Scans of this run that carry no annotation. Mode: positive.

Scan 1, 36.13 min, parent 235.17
(108.0148; 2)
(112.0743; 3)
(113.0781; 2)
(122.0659; 2)
(127.9371; 2)
(128.9545; 3)
(144.9933; 17)
(179.1070; 3)
(216.8150; 2)
(235.1701; 100)

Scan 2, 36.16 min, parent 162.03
(105.0344; 56)
(121.0084; 100)
(133.9854; 15)
(139.0188; 90)
(144.0240; 23)
(154.9503; 14)

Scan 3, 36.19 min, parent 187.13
(83.0867; 9)
(88.0225; 84)
(105.0490; 2)
(130.9388; 4)
(139.0187; 3)
(163.0189; 79)
(164.0221; 16)
(181.0294; 62)
(182.0326; 13)
(187.1270; 100)

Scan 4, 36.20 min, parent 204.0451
(57.0710; 24)
(149.0240; 100)
(163.0188; 79)
(181.0293; 65)
(186.0353; 11)

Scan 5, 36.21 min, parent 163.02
(53.9398; 1)
(97.0085; 1)
(105.0343; 10)
(121.0081; 8)
(139.0188; 18)
(145.0083; 3)
(163.0188; 100)

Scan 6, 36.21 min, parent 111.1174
(55.0553; 25)
(69.0710; 100)
(76.1096; 4)

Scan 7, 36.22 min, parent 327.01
(98.9851; 100)
(174.9929; 49)
(210.8063; 4)
(212.8474; 4)
(241.9183; 4)
(241.9424; 4)
(251.0007; 17)

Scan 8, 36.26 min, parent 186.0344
(88.0224; 13)
(139.0186; 4)
(163.0187; 100)
(164.0218; 3)
(181.0293; 92)
(186.0352; 3)

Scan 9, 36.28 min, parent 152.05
(55.9112; 1)
(57.9097; 1)
(58.0663; 14)
(59.0741; 19)
(67.9179; 1)
(142.0690; 1)
(152.0478; 100)

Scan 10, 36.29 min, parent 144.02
(72.0817; 3)
(85.9745; 3)
(88.0844; 2)
(97.0086; 4)
(121.0083; 50)
(139.0187; 100)
(144.0238; 4)

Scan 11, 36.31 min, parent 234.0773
(112.0740; 24)
(128.9541; 6)
(144.9935; 100)
(188.9775; 5)
(234.0773; 66)

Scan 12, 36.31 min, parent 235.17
(57.0710; 4)
(62.9620; 2)
(112.0739; 5)
(128.9537; 4)
(144.9935; 15)
(179.1082; 9)
(235.1699; 100)

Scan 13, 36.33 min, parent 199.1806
(69.0709; 30)
(74.0975; 100)
(95.0612; 4)
(100.0764; 40)
(111.1176; 36)
(117.1027; 4)
(150.8854; 3)
(154.1340; 4)
(175.9853; 3)
(199.1813; 76)

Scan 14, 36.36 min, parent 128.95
(55.0555; 100)
(62.9827; 97)
(69.0709; 95)
(82.0661; 46)
(83.0500; 64)
(83.0864; 43)
(86.0972; 63)
(101.0606; 56)

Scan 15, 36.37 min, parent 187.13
(83.0865; 14)
(88.0224; 88)
(130.9391; 12)
(142.0690; 3)
(161.9275; 3)
(163.0186; 75)
(164.0222; 15)
(181.0293; 80)
(182.0327; 15)
(187.1271; 100)

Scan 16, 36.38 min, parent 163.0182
(69.0054; 1)
(87.9131; 1)
(97.0086; 1)
(101.8940; 1)
(105.0345; 10)
(121.0082; 8)
(139.0191; 12)
(163.0187; 100)

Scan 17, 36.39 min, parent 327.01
(56.9543; 3)
(74.8989; 4)
(98.9850; 100)
(156.9395; 3)
(174.9930; 42)
(251.0003; 16)

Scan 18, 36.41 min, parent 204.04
(54.0428; 5)
(57.0710; 6)
(106.0507; 7)
(128.9395; 6)
(149.0239; 100)
(155.0241; 7)
(157.0508; 7)
(163.0187; 84)
(181.0291; 58)
(186.0340; 10)

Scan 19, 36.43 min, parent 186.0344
(88.0225; 12)
(121.0084; 3)
(139.0187; 4)
(163.0186; 100)
(164.0228; 4)
(181.0293; 98)
(182.0327; 3)

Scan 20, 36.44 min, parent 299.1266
(57.0709; 4)
(80.0767; 5)
(117.9663; 5)
(130.9389; 42)
(142.8676; 4)
(153.0142; 10)
(187.0017; 100)
(224.8920; 6)
(236.9423; 6)
(243.0654; 11)

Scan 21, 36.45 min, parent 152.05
(58.0663; 15)
(59.0741; 18)
(114.9527; 1)
(123.9256; 1)
(152.0478; 100)

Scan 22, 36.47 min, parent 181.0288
(98.8866; 6)
(163.0188; 81)
(164.1499; 7)
(174.9854; 24)
(181.0292; 100)

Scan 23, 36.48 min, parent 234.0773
(60.0543; 4)
(90.8815; 5)
(112.0740; 23)
(140.9933; 5)
(144.0951; 5)
(144.9935; 100)
(198.9176; 5)
(234.0781; 71)

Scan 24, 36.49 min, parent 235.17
(112.0739; 3)
(128.9543; 3)
(144.9932; 15)
(179.1069; 3)
(235.1702; 100)

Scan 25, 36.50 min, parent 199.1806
(55.0553; 2)
(60.9771; 2)
(69.0709; 24)
(74.0974; 100)
(95.0608; 3)
(100.0764; 28)
(111.1176; 28)
(175.9862; 4)
(199.1817; 59)

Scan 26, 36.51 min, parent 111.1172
(55.0189; 4)
(55.0553; 27)
(63.9713; 5)
(69.0709; 100)

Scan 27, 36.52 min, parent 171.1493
(72.0453; 27)
(83.0864; 7)
(89.0718; 62)
(114.9619; 2)
(171.1498; 100)

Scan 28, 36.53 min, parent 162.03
(50.9348; 8)
(105.0343; 24)
(121.0083; 52)
(139.0185; 100)
(144.0238; 13)

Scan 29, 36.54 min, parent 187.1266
(83.0863; 15)
(88.0224; 100)
(121.0082; 4)
(130.9389; 6)
(139.0177; 4)
(163.0186; 66)
(164.0220; 12)
(181.0294; 63)
(182.0327; 13)
(187.1269; 90)

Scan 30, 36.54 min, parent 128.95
(52.0462; 42)
(55.0553; 88)
(62.9828; 76)
(69.0708; 100)
(83.0865; 60)
(101.0605; 57)

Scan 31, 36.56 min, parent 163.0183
(55.9294; 1)
(60.0222; 1)
(90.0669; 2)
(105.0342; 9)
(121.0079; 11)
(139.0187; 16)
(163.0187; 100)

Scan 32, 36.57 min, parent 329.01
(57.8961; 3)
(98.9849; 100)
(122.0847; 3)
(125.1035; 3)
(174.9921; 26)
(176.9899; 17)
(252.9975; 5)

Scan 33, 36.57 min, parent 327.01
(53.0664; 3)
(60.0023; 3)
(98.9850; 100)
(127.0173; 5)
(174.9928; 58)
(251.0004; 19)

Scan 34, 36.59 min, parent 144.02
(54.9391; 3)
(66.0202; 3)
(97.0083; 5)
(99.0442; 5)
(121.0084; 61)
(139.0186; 100)

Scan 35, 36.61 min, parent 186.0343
(88.0224; 14)
(121.0084; 3)
(139.0186; 4)
(163.0187; 100)
(164.0226; 4)
(181.0294; 95)

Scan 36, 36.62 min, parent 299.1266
(87.9324; 4)
(108.9575; 5)
(117.8488; 5)
(130.9391; 49)
(153.0140; 6)
(187.0016; 100)
(192.8780; 5)
(243.0656; 11)
(265.9852; 6)
(266.9667; 5)

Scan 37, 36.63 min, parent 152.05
(58.0662; 16)
(59.0741; 18)
(107.0862; 2)
(138.8618; 1)
(152.0478; 100)

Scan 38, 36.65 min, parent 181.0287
(130.1562; 8)
(151.8699; 6)
(163.0188; 100)
(165.0240; 6)
(174.9858; 13)
(181.0296; 97)

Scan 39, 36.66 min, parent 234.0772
(78.0893; 6)
(88.0223; 6)
(112.0740; 32)
(128.9545; 10)
(137.0663; 6)
(144.9934; 100)
(234.0782; 82)

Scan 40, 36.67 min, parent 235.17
(57.0709; 3)
(111.8563; 2)
(112.0740; 2)
(128.9538; 2)
(144.9934; 11)
(179.1073; 3)
(235.1699; 100)

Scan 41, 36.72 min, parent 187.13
(83.0865; 12)
(88.0225; 96)
(130.9393; 4)
(151.8121; 2)
(163.0187; 60)
(164.0218; 12)
(181.0293; 63)
(182.0323; 6)
(187.1269; 100)

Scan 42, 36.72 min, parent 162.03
(105.0343; 30)
(121.0083; 94)
(139.0184; 100)
(144.0240; 21)

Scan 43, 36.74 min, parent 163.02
(102.9983; 1)
(105.0342; 8)
(111.1425; 1)
(119.8392; 1)
(121.0082; 9)
(139.0186; 16)
(163.0188; 100)

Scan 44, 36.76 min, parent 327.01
(68.0236; 4)
(76.9995; 3)
(98.9850; 100)
(105.9136; 4)
(174.9928; 39)
(251.0009; 18)

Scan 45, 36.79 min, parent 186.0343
(83.0865; 4)
(88.0225; 18)
(121.0082; 2)
(139.0186; 2)
(163.0187; 100)
(164.0226; 2)
(181.0293; 97)
(182.0325; 2)
(186.0354; 4)

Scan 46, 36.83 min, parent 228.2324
(60.8944; 6)
(69.9868; 7)
(83.0864; 25)
(111.0447; 8)
(114.9619; 13)
(228.2328; 100)

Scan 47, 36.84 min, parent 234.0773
(68.9974; 6)
(112.0736; 18)
(123.0692; 6)
(144.9936; 100)
(206.0557; 6)
(212.8447; 7)
(232.2715; 7)
(234.0773; 76)

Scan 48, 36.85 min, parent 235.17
(57.0710; 3)
(112.0744; 2)
(124.0660; 2)
(128.9535; 3)
(141.1203; 2)
(144.9935; 11)
(179.1071; 8)
(235.1700; 100)

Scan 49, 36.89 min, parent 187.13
(83.0864; 16)
(88.0225; 100)
(105.0489; 3)
(130.9391; 12)
(142.0688; 4)
(163.0188; 46)
(164.0224; 6)
(181.0294; 50)
(182.0326; 11)
(187.1270; 86)

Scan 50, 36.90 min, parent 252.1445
(59.0503; 4)
(98.9852; 41)
(104.1078; 48)
(112.9811; 3)
(132.1021; 13)
(174.9933; 3)
(184.8866; 3)
(214.0620; 3)
(252.1445; 100)

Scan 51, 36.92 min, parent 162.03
(105.0344; 19)
(121.0082; 78)
(139.0189; 100)
(144.0238; 30)

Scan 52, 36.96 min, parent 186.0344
(88.0225; 19)
(121.0086; 2)
(139.0188; 3)
(145.0082; 2)
(163.0188; 100)
(164.0225; 3)
(181.0294; 92)

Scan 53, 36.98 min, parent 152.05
(52.0444; 1)
(58.0663; 18)
(59.0741; 24)
(140.9437; 1)
(152.0479; 100)

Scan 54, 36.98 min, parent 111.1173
(55.0553; 31)
(69.0709; 100)
(83.0615; 8)

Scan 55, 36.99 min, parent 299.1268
(116.0015; 5)
(116.0105; 7)
(130.9393; 45)
(132.9535; 5)
(146.0170; 5)
(153.0137; 5)
(187.0017; 100)
(243.0648; 10)

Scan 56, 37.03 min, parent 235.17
(86.0135; 2)
(112.0740; 3)
(128.9537; 3)
(144.9939; 14)
(179.1076; 3)
(209.9679; 2)
(235.1701; 100)

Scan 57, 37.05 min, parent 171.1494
(55.9620; 1)
(72.0455; 27)
(83.0864; 5)
(89.0719; 55)
(171.1499; 100)

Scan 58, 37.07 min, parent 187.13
(82.0450; 3)
(83.0865; 13)
(88.0225; 100)
(130.9391; 5)
(163.0188; 47)
(164.0220; 6)
(179.1360; 3)
(181.0293; 38)
(182.0327; 4)
(187.1271; 98)

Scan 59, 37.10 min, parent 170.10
(72.0454; 17)
(83.0863; 2)
(89.0719; 38)
(107.0853; 3)
(170.0971; 100)

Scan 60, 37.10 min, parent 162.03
(79.9081; 14)
(105.0343; 31)
(121.0082; 57)
(139.0186; 100)

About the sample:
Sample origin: Sphingomonas_sp
MS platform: Q Exactive
Preparation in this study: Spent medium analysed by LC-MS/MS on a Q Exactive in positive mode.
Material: spent medium
Strain: URHD0057
Method: Q Exactive, positive mode, LC-MS/MS
Treatment: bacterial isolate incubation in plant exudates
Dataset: Avena isolates exudates uptake
